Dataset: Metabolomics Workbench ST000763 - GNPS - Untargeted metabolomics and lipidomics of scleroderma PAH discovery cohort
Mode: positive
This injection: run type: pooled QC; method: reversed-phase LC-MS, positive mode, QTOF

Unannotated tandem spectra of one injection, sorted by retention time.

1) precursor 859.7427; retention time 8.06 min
184.0732(0.164);
801.6832(1.000)

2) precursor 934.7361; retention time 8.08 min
184.0726(0.067);
876.6819(1.000);
934.7339(0.271)

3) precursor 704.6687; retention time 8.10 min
59.0635(0.081);
100.1133(0.007);
184.0737(0.159);
185.0735(0.025);
335.2286(0.006);
369.3434(0.006);
589.5413(0.006);
605.6088(0.011);
628.5964(0.037);
704.6638(1.000)

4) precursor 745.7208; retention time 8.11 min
184.0733(0.075);
262.2526(0.086);
264.2679(0.099);
610.5899(0.086);
628.6024(1.000);
646.6122(0.315);
745.7178(0.387)

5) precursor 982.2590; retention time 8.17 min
266.9998(0.019);
281.0509(0.041);
341.0174(0.049);
355.0693(0.145);
371.1020(0.182);
429.0873(0.086);
445.1219(0.112);
503.1089(0.021);
519.1437(0.027);
982.2593(1.000)

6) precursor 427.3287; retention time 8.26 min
86.0984(0.024);
100.1134(0.013);
104.1089(0.011);
162.9466(0.132);
184.0742(0.016);
222.0188(0.045);
264.2681(0.104);
295.2026(0.017);
418.3235(0.251);
427.3277(1.000)

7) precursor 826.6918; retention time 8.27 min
184.0729(0.329);
654.6173(0.099);
778.6083(0.255);
815.6997(1.000);
816.7082(0.037)

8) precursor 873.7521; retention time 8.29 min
184.0728(0.153);
815.6998(1.000);
873.7522(0.199)

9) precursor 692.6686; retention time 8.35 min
59.0619(0.037);
280.2667(0.055);
369.3499(0.076);
454.4117(0.056);
577.5127(0.118);
593.5859(0.102);
593.6064(0.040);
674.6480(0.111);
675.6551(0.068);
692.6643(1.000)

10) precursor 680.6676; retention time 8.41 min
59.0632(0.148);
381.3000(0.057);
383.3160(0.038);
547.4703(0.021);
575.5048(0.031);
581.6092(0.022);
604.6016(0.039);
607.3926(0.022);
663.4560(0.089);
680.6665(1.000)

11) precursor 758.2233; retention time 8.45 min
147.0653(0.022);
207.0309(0.020);
221.0825(0.049);
281.0504(0.200);
341.0171(0.092);
355.0675(0.071);
415.0353(0.064);
429.0882(0.115);
503.1078(0.162);
758.2216(1.000)

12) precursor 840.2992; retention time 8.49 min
100.1128(0.152);
657.6202(0.104);
763.5220(0.087);
780.5707(0.079);
780.6338(0.086);
781.5871(0.088);
781.6290(0.151);
782.5850(0.074);
837.6886(0.097);
840.2964(1.000)

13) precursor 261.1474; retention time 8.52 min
98.9759(1.000);
99.9824(0.293);
140.0006(0.350);
141.0089(0.201);
158.9994(0.266);
159.0336(0.579);
159.9996(0.391);
160.0297(0.174);
160.0430(0.214);
201.0626(0.300)

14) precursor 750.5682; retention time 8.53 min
88.1136(0.167);
310.3125(0.205);
615.6307(0.039);
631.6151(0.068);
632.6279(0.146);
633.6372(0.550);
645.6346(0.051);
650.6467(0.175);
651.6478(1.000);
663.6626(0.038)

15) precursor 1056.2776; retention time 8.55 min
281.0507(0.025);
297.0837(0.013);
341.0159(0.038);
355.0702(0.119);
371.1016(0.134);
429.0883(0.064);
445.1218(0.100);
503.1121(0.016);
519.1393(0.018);
1056.2773(1.000)

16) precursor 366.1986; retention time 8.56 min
88.1131(0.367);
127.0881(0.042);
201.0484(0.074);
279.0936(1.000);
282.1858(0.155);
283.1699(0.041);
296.9196(0.042);
331.2556(0.056);
349.2915(0.046);
366.1995(0.224)

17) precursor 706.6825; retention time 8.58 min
59.0621(0.099);
385.3475(0.355);
411.3450(0.132);
433.3322(0.163);
547.4748(0.109);
607.6298(0.103);
629.5344(0.112);
671.5754(0.161);
689.5677(0.173);
706.6793(1.000)

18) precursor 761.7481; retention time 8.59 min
184.0733(0.625);
185.0755(0.091);
264.2691(0.088);
278.2835(0.054);
310.3130(0.035);
626.6194(0.111);
644.6359(1.000);
662.6478(0.326);
744.5607(0.040);
761.7534(0.298)

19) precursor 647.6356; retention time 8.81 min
332.3272(0.066);
360.3550(0.061);
612.5967(1.000);
647.6310(0.206)

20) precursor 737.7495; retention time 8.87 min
88.1137(0.384);
264.2684(0.110);
614.6201(0.045);
632.6323(0.565);
638.6448(0.058);
650.6449(0.208);
737.7468(1.000)

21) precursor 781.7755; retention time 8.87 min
132.1380(0.970);
184.0723(0.151);
598.4889(0.449);
598.5423(0.114);
682.6648(0.154);
721.4716(0.107);
722.4825(0.507);
722.5389(0.336);
746.6213(0.606);
781.7703(1.000)

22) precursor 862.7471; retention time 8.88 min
545.4540(0.051);
549.4871(0.109);
571.4707(0.070);
573.4862(0.075);
575.5059(0.047);
599.5016(0.074);
761.5898(0.060);
809.6997(0.046);
827.7097(0.660);
862.7422(1.000)

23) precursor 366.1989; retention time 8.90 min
88.1127(0.496);
100.1148(0.040);
201.0477(0.112);
279.0947(1.000);
282.1806(0.052);
324.1856(0.037);
366.1991(0.151)

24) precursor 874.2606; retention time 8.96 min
59.0636(0.053);
184.0713(0.234);
575.5050(0.040);
686.6220(0.042);
689.6511(0.026);
786.6035(0.218);
787.6000(0.267);
787.6281(0.056);
856.7131(0.053);
874.2690(1.000)

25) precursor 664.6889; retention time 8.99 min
264.2690(0.114);
278.2847(0.272);
292.3006(0.035);
296.2944(0.047);
616.6404(0.031);
628.6417(0.123);
646.6502(1.000)

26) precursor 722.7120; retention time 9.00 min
59.0631(0.096);
423.3466(0.028);
425.3622(0.130);
449.3640(0.103);
463.3797(0.032);
575.5042(0.130);
623.6562(0.051);
646.6542(0.034);
704.6945(0.032);
722.7126(1.000)

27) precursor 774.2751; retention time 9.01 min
184.0708(0.420);
221.0835(0.151);
295.1032(0.098);
370.1167(0.106);
689.5739(0.513);
731.4939(0.099);
756.5714(0.151);
756.7024(0.168);
757.2454(0.118);
774.2728(1.000)

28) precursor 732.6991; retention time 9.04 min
88.1134(0.119);
184.0729(0.141);
185.0751(0.013);
369.3471(0.022);
370.3550(0.057);
371.3603(0.035);
664.6704(0.008);
672.6449(0.008);
697.5894(0.031);
732.6995(1.000)

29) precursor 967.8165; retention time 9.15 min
184.0729(0.136);
683.5499(0.008);
685.5486(0.010);
685.5717(0.014);
711.5791(0.007);
880.7115(0.063);
932.7718(0.008);
949.8282(0.019);
967.8212(1.000)

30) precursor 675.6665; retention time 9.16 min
360.3509(0.400);
640.6260(1.000);
641.6875(0.084);
642.0899(0.109);
642.2977(0.079);
642.4708(0.196);
642.6663(0.163);
642.8813(0.142);
658.6375(0.079);
675.6636(0.093)

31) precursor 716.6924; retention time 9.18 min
59.0630(0.214);
716.6921(1.000)

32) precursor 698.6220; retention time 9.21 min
425.3629(0.185);
439.3781(0.133);
453.3962(0.129);
467.4095(0.036);
481.4259(0.108);
495.4482(0.044);
509.4564(0.083);
523.4755(0.069);
663.6169(0.035);
698.6218(1.000)

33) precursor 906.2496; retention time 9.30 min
221.0838(0.030);
281.0515(0.032);
295.1032(0.013);
341.0175(0.042);
355.0703(0.108);
415.0371(0.009);
429.0894(0.159);
503.1098(0.016);
889.2336(0.016);
906.2598(1.000)

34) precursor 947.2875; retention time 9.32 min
59.0625(0.037);
100.1130(0.011);
822.4976(0.006);
862.5035(0.009);
862.5949(0.007);
887.4650(0.008);
887.5020(0.007);
887.5918(0.036);
944.2492(0.023);
947.2869(1.000)

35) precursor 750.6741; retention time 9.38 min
88.1133(0.129);
451.3768(0.035);
453.3932(0.042);
477.3936(0.047);
479.4081(0.016);
493.4256(0.023);
549.4877(0.057);
575.5009(0.029);
603.5373(0.017);
750.6689(1.000)

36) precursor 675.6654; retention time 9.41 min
360.3517(0.141);
640.6277(1.000);
675.6663(0.118)

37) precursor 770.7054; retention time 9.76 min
184.0741(0.150);
469.4180(0.112);
470.4214(0.081);
471.4169(0.063);
495.4383(0.130);
496.4386(0.111);
497.4474(0.079);
577.5261(0.083);
580.5310(0.101);
770.7017(1.000)

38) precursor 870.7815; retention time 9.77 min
572.4766(0.285);
573.4810(0.671);
574.4901(0.683);
575.4940(0.811);
577.5098(0.215);
596.4739(0.215);
597.4802(0.355);
598.4913(0.335);
599.4953(0.469);
853.7191(1.000)

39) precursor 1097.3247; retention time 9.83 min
59.0624(0.037);
1079.6281(0.021);
1097.3228(1.000)

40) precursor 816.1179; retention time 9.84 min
86.0998(0.143);
124.9968(0.086);
184.0720(1.000);
521.4606(0.220);
577.5104(0.401);
799.6739(0.036)

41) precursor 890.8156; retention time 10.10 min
88.1131(0.086);
100.1128(0.021);
575.5064(0.032);
577.5174(0.125);
579.5345(0.250);
603.5336(0.031);
605.5482(0.014);
617.5071(0.010);
873.7521(0.062);
890.8068(1.000)

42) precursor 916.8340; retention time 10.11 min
88.1133(0.255);
601.5183(0.024);
603.5354(0.119);
605.5510(0.079);
899.7653(0.024);
916.8246(1.000)

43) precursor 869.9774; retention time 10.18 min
88.1127(0.367);
89.1196(0.064);
184.0750(0.185);
588.6102(0.083);
598.5997(0.250);
599.4858(0.167);
782.5545(0.429);
782.5841(1.000);
866.9796(0.501)

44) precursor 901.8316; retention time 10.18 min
599.5002(0.099);
600.5073(0.417);
601.5117(0.840);
602.5178(1.000);
603.5262(0.867);
604.5308(0.785);
605.5415(0.210);
606.5449(0.169);
866.7570(0.103);
884.7702(0.864)

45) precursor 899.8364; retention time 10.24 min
576.5084(0.458);
577.5198(0.654);
578.5227(1.000);
599.5049(0.454);
600.5078(0.822);
601.5204(0.345);
602.5230(0.657);
604.5391(0.596);
626.5239(0.682);
882.7637(0.989)

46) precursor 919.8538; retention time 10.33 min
88.1133(0.078);
613.8926(0.489);
614.8959(1.000);
615.8994(0.119);
919.8484(0.604)

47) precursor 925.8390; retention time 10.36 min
577.5191(0.560);
578.5225(0.883);
603.5345(0.560);
604.5383(1.000);
606.5529(0.191);
624.5054(0.344);
626.5225(0.373);
628.5378(0.289);
652.5371(0.269);
908.7784(0.639)

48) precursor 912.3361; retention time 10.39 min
591.5335(0.292);
607.8544(0.916);
608.8542(1.000);
609.8682(0.795);
610.8724(0.587);
611.8765(0.506);
612.8853(0.303);
613.8851(0.168);
625.5196(0.113);
894.8558(0.299)

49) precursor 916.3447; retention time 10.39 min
610.8683(0.040);
611.8782(0.443);
612.8848(0.413);
613.8891(0.165);
614.8889(0.017);
916.3392(1.000)

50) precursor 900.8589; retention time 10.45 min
289.2522(0.102);
339.2897(0.110);
551.5037(0.151);
577.5179(1.000);
599.5032(0.253);
601.5177(0.754);
603.5335(0.508);
605.5493(0.248);
627.5342(0.551);
883.7749(0.378)

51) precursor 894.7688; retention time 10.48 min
88.0774(0.086);
88.1138(1.000);
551.4973(0.150);
552.5097(0.166);
577.5176(0.139);
578.5186(0.239);
589.5182(0.085);
829.6555(0.136);
834.7723(0.120);
891.9960(0.064)

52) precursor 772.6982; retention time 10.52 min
100.1127(0.208);
184.0716(0.086);
343.1708(0.015);
343.1908(0.025);
344.2036(0.069);
370.3583(0.031);
772.6951(1.000)

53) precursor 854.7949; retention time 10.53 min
551.5038(0.084);
552.5035(0.058);
553.5073(0.095);
554.5126(0.107);
555.5195(0.072);
577.5184(0.098);
579.5268(0.155);
580.5300(0.195);
581.5313(0.140);
854.7942(1.000)

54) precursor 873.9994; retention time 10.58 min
574.4945(0.285);
574.5945(0.352);
575.5028(0.503);
576.5101(1.000);
578.5204(0.182);
591.5405(0.221);
599.5039(0.391);
600.5092(0.651);
602.5242(0.274);
856.7513(0.658)

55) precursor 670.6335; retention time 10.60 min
369.3515(0.119);
370.3552(0.586);
371.3589(1.000);
372.3609(0.862);
373.3650(0.254);
670.6320(0.834)

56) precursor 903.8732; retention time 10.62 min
578.5224(0.079);
601.5203(0.321);
602.5238(0.613);
603.5358(0.599);
604.5385(1.000);
605.5515(0.283);
606.5546(0.534);
629.5514(0.051);
630.5552(0.123);
886.7966(0.180)

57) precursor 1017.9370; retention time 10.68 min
369.3519(0.366);
647.5756(0.011);
649.5890(0.015);
918.9099(0.020);
957.7537(0.034);
959.7933(0.026);
1017.9343(1.000)

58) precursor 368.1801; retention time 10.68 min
88.1125(0.147);
105.0721(0.160);
147.1191(0.190);
159.1142(0.099);
239.1419(0.242);
281.1541(0.262);
333.2628(1.000)

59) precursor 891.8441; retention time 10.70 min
577.5202(0.247);
578.5239(0.449);
590.5219(0.210);
591.5348(0.505);
592.5389(1.000);
594.5548(0.157);
603.5351(0.186);
604.5373(0.446);
617.5505(0.212);
618.5530(0.528)

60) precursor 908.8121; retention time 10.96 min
577.5190(0.036);
578.5222(0.117);
579.5303(0.259);
605.5500(0.238);
606.5534(0.769);
607.5585(1.000);
608.5692(0.424);
609.5719(0.449);
634.5837(0.113);
635.5916(0.256)

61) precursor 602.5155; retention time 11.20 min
88.1131(0.515);
600.5942(0.033);
602.5167(1.000)

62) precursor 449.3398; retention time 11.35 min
59.0629(0.353);
88.1121(0.029);
283.1357(0.022);
350.3385(0.032);
362.1915(0.013);
366.1790(0.020);
366.2072(0.052);
366.2489(0.020);
407.2211(0.011);
449.3415(1.000)

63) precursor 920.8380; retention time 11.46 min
367.3330(0.032);
369.3510(0.089);
623.5742(1.000);
647.5736(0.137);
920.8441(0.867)

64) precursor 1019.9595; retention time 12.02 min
605.5507(0.262);
606.5540(0.370);
634.5850(0.285);
661.6141(0.441);
662.6143(0.952);
690.6478(0.294);
717.6771(0.203);
718.6797(0.507);
719.6929(0.388);
720.6941(1.000)

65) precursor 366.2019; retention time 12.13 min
88.1132(0.572);
201.0461(0.104);
223.1075(0.043);
279.0932(1.000);
282.1821(0.034);
331.2550(0.035);
366.1993(0.382)

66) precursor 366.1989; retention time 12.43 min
88.1134(0.579);
201.0451(0.093);
223.1081(0.054);
279.0936(1.000);
282.1844(0.033);
324.1950(0.034);
366.2006(0.385)

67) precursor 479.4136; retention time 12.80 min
88.0767(0.033);
88.1135(1.000);
89.1167(0.225)

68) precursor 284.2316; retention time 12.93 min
88.1133(1.000);
183.1118(0.059);
197.1347(0.089);
199.1804(0.175);
201.1587(0.107);
239.1468(0.128);
242.1491(0.102);
266.1863(0.055);
267.1448(0.063);
284.2310(0.756)

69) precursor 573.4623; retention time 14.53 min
59.0636(0.199);
88.1188(0.007);
453.1816(0.016);
513.1818(0.063);
513.2711(0.008);
573.4657(1.000)

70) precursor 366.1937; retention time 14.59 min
88.1137(0.492);
201.0472(0.119);
223.1095(0.055);
279.0941(1.000);
324.2013(0.035)

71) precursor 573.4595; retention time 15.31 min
59.0632(0.199);
453.1794(0.009);
490.2739(0.019);
513.1934(0.030);
538.3348(0.010);
573.4672(1.000)

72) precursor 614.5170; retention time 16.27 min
100.1129(0.221);
266.9984(0.025);
281.0139(0.063);
295.0313(0.020);
549.3309(0.023);
563.3435(0.065);
579.3734(0.085);
597.3880(0.036);
597.4537(0.023);
614.5157(1.000)

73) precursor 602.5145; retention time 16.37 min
88.0772(0.057);
88.1133(0.366);
460.2318(0.013);
525.2162(0.025);
537.2570(0.019);
540.8703(0.012);
567.3005(0.015);
585.4291(0.013);
602.5131(1.000)

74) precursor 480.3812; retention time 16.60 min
88.1132(1.000);
89.1166(0.374);
90.1214(0.030);
372.9690(0.055);
393.2179(0.036);
463.3774(0.069)

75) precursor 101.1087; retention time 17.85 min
55.0576(0.089);
56.0604(0.167);
59.0634(0.268);
83.0874(0.014);
84.0899(0.237);
101.1101(1.000)

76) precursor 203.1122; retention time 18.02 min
82.9999(1.000);
101.0091(0.686);
102.0932(0.059);
143.0181(0.261);
143.0559(0.794);
161.0976(0.077);
162.0339(0.135);
173.1152(0.066);
185.0834(0.051);
203.1100(0.356)

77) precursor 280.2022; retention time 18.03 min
98.9757(0.852);
149.0252(0.274);
150.0259(0.345);
158.9969(0.364);
159.0307(0.411);
160.0005(0.356);
160.0358(0.460);
202.0487(0.648);
238.1564(0.463);
280.2059(1.000)

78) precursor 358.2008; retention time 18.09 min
98.9763(0.034);
214.9555(0.033);
229.0397(0.037);
256.9643(0.863);
297.9923(0.031);
341.0950(1.000);
358.2003(0.171)

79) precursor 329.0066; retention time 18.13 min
98.9850(0.847);
174.9923(0.427);
176.9906(0.144);
181.0492(0.041);
251.0003(0.208);
252.9977(0.408);
270.1472(0.078);
311.1673(0.039);
312.1779(0.128);
329.0068(1.000)

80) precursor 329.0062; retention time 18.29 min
59.0619(0.043);
98.9845(0.711);
174.9911(0.315);
176.9896(0.196);
181.0489(0.047);
250.9999(0.193);
252.9961(0.321);
270.1432(0.053);
312.1628(0.061);
329.0069(1.000)

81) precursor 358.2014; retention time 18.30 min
98.9766(0.044);
214.9520(0.033);
256.9637(1.000);
297.9887(0.038);
313.1449(0.035);
317.0133(0.034);
341.0931(0.737);
358.2032(0.119)

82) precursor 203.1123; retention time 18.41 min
82.9993(1.000);
101.0091(0.777);
101.9513(0.095);
111.0051(0.088);
143.0196(0.277);
143.0560(0.806);
161.0665(0.062);
162.0071(0.073);
173.1066(0.074);
203.1143(0.346)

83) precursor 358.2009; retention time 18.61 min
98.9765(0.036);
256.9642(1.000);
297.9924(0.039);
341.0948(0.617);
358.1996(0.117)
